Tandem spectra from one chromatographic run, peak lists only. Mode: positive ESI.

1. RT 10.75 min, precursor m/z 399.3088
399.309,999
115.963,128
133.976,87
116.974,54
163.079,54

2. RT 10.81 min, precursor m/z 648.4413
648.442,999
337.106,256
438.287,48
447.300,47
338.110,36
380.244,31
409.268,29
621.412,28
563.381,27
429.275,24
496.330,24
467.316,20
389.256,18
371.241,18
409.766,17
233.175,17
505.331,17
209.030,16
351.227,15
438.791,14
175.135,14
249.067,14
408.263,14
468.310,14
331.206,13
117.092,13
233.114,13
157.119,12

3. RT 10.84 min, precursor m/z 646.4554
337.104,999
505.336,710
447.294,684
389.253,680
563.370,595
232.115,587
438.289,571
409.270,567
380.249,565
621.423,539
467.308,462
554.372,372
525.366,368
117.092,346
249.059,320
496.329,314
175.134,292
313.196,275
203.091,273
409.767,273
390.250,263
496.835,263
467.819,259
331.207,255
157.121,247
448.289,241
342.220,237
244.165,229

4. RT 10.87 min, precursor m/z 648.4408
648.442,999
337.107,72
447.293,38
389.252,33
505.336,31
409.265,31
496.331,27
438.289,26
621.421,25
380.245,24
563.374,21
186.125,18
438.794,18
622.433,18
467.307,17
409.775,17
203.093,16
338.112,16
525.345,16
174.073,14
564.389,14
371.241,13
175.132,13
249.060,13
554.370,12
525.848,12
467.806,12
117.092,12

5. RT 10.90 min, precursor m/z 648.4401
648.441,999
337.104,63
467.311,39
505.336,33
621.418,33
447.294,30
389.250,30
438.287,27
496.328,26
563.376,23
380.251,21
313.200,20
409.268,17
467.816,17
525.355,17
117.090,16
351.225,16
174.073,16
371.242,14
175.133,14
203.092,13
448.300,13
564.377,12
155.079,12
186.123,12
157.107,12
438.791,12
331.211,11

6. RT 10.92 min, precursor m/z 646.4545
447.296,999
389.250,864
621.420,855
505.337,805
438.288,734
409.266,705
380.247,656
175.134,609
563.375,592
467.305,558
117.092,547
337.103,506
186.125,499
313.199,467
438.787,445
261.136,415
496.335,359
525.350,352
232.115,348
409.775,346
351.224,327
331.212,317
622.424,287
203.090,286
371.239,286
233.175,271
467.807,269
174.071,262

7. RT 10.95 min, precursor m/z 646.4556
447.294,999
505.334,800
621.426,794
409.265,765
438.290,701
563.377,646
389.252,622
467.311,610
337.105,585
380.250,555
186.125,512
232.111,459
174.072,458
203.093,433
351.226,423
380.747,394
496.331,354
525.347,338
117.089,324
448.301,306
506.337,287
155.079,286
622.409,284
249.062,280
487.336,277
390.257,275
261.136,269
371.245,265

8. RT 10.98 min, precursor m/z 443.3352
443.337,999
441.323,94
179.071,72
399.243,55
294.035,46

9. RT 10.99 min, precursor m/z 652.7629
337.104,999
649.114,468
649.445,406
338.108,162
648.772,138
203.095,104
649.775,96
155.075,77
307.109,73
563.369,61
447.294,58
481.230,57
249.061,56
648.453,49
309.094,46

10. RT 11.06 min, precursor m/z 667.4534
667.454,999
438.289,61
447.300,58
467.310,47
505.347,46
554.375,45
496.335,45
563.379,43
389.252,40
409.269,40
186.123,39
621.425,38
175.134,37
380.253,35
664.461,30
233.175,29
438.790,29
117.091,28
583.389,28
466.290,26
437.277,26
371.241,25
445.279,24
174.073,23
496.834,22
351.730,21
409.770,21
525.351,21

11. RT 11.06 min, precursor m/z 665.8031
447.289,999
438.291,779
380.246,733
621.419,714
389.250,676
496.325,672
505.338,646
663.461,600
525.347,597
467.309,555
467.811,528
203.092,520
351.225,509
563.375,498
115.077,441
186.120,441
342.225,437
554.876,433
331.213,403
157.106,384
496.838,380
380.747,369
175.135,365
215.146,361
525.850,350
174.073,330
244.167,323
390.253,311

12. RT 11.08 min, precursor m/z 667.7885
667.789,999
447.289,57
563.378,43
438.289,43
621.418,39
467.307,37
505.336,31
389.251,31
380.246,29
525.850,29
496.331,26
175.135,24
409.271,24
409.771,21
233.173,21
564.380,20
351.222,19
174.073,19
496.834,19
380.746,17
525.359,16
438.792,16
622.426,14
583.890,14
467.805,13
506.328,13
554.383,13
117.093,13

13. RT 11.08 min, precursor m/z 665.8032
409.270,999
389.250,948
438.287,899
447.293,866
467.308,837
438.790,725
621.417,720
563.375,696
496.332,679
505.331,655
496.834,601
380.249,558
663.479,520
351.226,485
467.814,468
232.116,439
261.133,401
233.176,393
117.090,387
525.848,387
313.199,384
448.297,376
203.090,363
622.421,363
554.871,352
371.243,341
409.768,341
429.283,341

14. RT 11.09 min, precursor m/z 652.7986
337.105,999
108.087,214
175.134,139
338.110,130
117.092,120
137.108,117
233.172,107
389.248,103
621.414,79
505.334,69
563.375,69
157.120,69
447.291,66
649.438,63
115.075,56
195.149,52
186.125,48
339.102,43
59.050,42

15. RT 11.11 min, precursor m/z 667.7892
667.788,999
409.266,51
621.415,44
438.287,41
467.312,41
389.251,39
505.335,37
496.329,36
447.296,35
117.091,31
563.383,27
380.241,23
496.827,23
525.351,17
175.133,17
438.789,17
554.367,16
232.113,16
564.386,16
99.079,15
174.075,15
313.198,15
448.296,15
233.177,14
331.208,14
525.853,14
380.745,13
409.773,13

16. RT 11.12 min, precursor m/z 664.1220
447.291,999
409.266,849
467.307,808
438.286,710
505.336,699
389.255,668
380.246,657
496.330,640
621.415,591
438.794,578
563.378,524
467.810,507
203.093,474
175.133,428
380.753,417
117.091,414
496.828,396
622.420,376
313.196,368
409.766,367
525.346,363
331.211,322
351.226,321
371.241,285
525.859,284
233.176,279
157.122,277
439.290,264

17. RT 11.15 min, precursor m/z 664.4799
447.293,999
505.335,851
467.308,833
621.419,798
409.266,775
496.331,705
380.245,610
563.378,602
438.286,597
467.808,587
389.252,537
351.227,486
117.090,446
496.832,423
409.767,419
525.851,364
313.201,342
583.390,327
438.786,295
448.299,292
525.350,276
371.240,272
331.208,261
439.287,261
380.746,247
564.382,226
351.728,225
175.134,218

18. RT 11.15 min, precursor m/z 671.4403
668.123,999
667.789,757
668.458,595
668.791,185
669.130,69
667.455,45

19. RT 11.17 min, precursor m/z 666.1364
467.309,999
447.292,950
389.252,799
438.289,793
621.417,771
409.265,759
505.336,718
563.373,574
380.249,548
117.090,541
496.328,509
525.352,479
467.813,395
186.125,366
371.243,340
273.186,338
496.831,320
554.371,318
525.852,308
175.134,301
506.344,295
409.771,294
351.727,292
351.221,281
313.200,269
174.073,263
438.788,263
157.124,252

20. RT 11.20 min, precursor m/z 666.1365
447.294,999
438.288,979
563.377,946
389.254,865
409.267,817
380.247,782
621.422,755
438.790,696
525.349,614
467.310,576
496.331,563
505.333,563
467.816,539
331.208,475
117.091,472
496.832,419
380.753,384
175.135,377
622.429,367
371.243,361
612.420,336
506.336,305
157.106,301
351.226,291
409.771,282
313.203,275
554.873,268
525.852,264

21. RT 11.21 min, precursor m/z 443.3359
443.335,999
441.319,93

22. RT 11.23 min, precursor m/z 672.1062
668.457,999
668.792,696
668.129,292
669.130,274
232.113,100
621.421,100
286.883,98
563.379,80
307.105,79
365.149,77
174.072,73
423.188,73
669.463,72
597.306,64
249.062,63
288.878,61
669.415,56
655.358,55
155.076,54
667.786,54
247.048,51
669.791,49
389.253,47
622.425,47
203.091,44

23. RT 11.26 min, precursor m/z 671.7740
668.122,999
668.457,648
668.794,391
667.794,134
669.126,95
669.425,42

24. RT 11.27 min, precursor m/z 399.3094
399.308,999
115.965,225
352.683,160
116.970,76
147.117,76
264.103,71
191.146,57
397.301,57
353.184,54
353.678,48
271.107,46

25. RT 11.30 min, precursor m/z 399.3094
399.309,999
115.965,158
117.960,111
397.291,96
116.971,71
248.070,57

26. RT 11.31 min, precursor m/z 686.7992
686.801,999
447.290,66
496.329,58
409.260,55
496.831,53
117.091,52
679.459,52
621.421,50
505.334,49
563.379,49
438.285,48
175.132,48
380.246,48
467.311,34
525.348,33
115.074,32
683.418,32
99.079,31
621.379,30

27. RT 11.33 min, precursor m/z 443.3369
443.334,999
353.177,146
352.677,126
353.678,112
441.319,71
264.103,63
315.100,62
389.158,47
163.078,46

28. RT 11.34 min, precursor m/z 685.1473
679.468,999
389.250,963
447.293,898
438.288,844
117.089,767
467.313,669
621.415,613
496.329,580
505.333,497
233.175,490
186.125,449
337.104,446
680.464,440
409.267,434
563.380,422
467.812,372
351.231,345
496.832,339
115.074,333
437.276,297
87.045,294
380.746,294
641.440,294
371.238,285
506.334,280
380.245,277
409.766,256
622.424,238

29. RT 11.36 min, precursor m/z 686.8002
686.803,999
505.331,64
679.463,62
409.270,55
389.256,52
117.091,48
447.298,46
380.245,45
563.373,45
525.348,41
621.423,39
467.311,39
496.836,37
351.226,36
438.792,33
467.812,31
175.137,28
496.324,28
622.423,26
313.197,25
379.235,25
409.770,23
371.238,22
342.221,22
438.281,22
564.381,21
525.861,19
232.117,18

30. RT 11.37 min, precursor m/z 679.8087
365.137,999
337.106,507
409.266,247
438.292,235
366.140,225
117.092,169
496.326,163
525.353,155
505.338,153
447.295,147
389.256,146
676.787,141
380.246,133
554.368,131
563.387,122
677.439,114
467.314,113
621.418,105
677.118,102
338.112,87
438.789,80
175.134,79
108.086,77
371.240,77
233.176,77
186.123,76
496.836,74
641.428,72

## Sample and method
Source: Homo sapiens
Instrument: maXis
Preparation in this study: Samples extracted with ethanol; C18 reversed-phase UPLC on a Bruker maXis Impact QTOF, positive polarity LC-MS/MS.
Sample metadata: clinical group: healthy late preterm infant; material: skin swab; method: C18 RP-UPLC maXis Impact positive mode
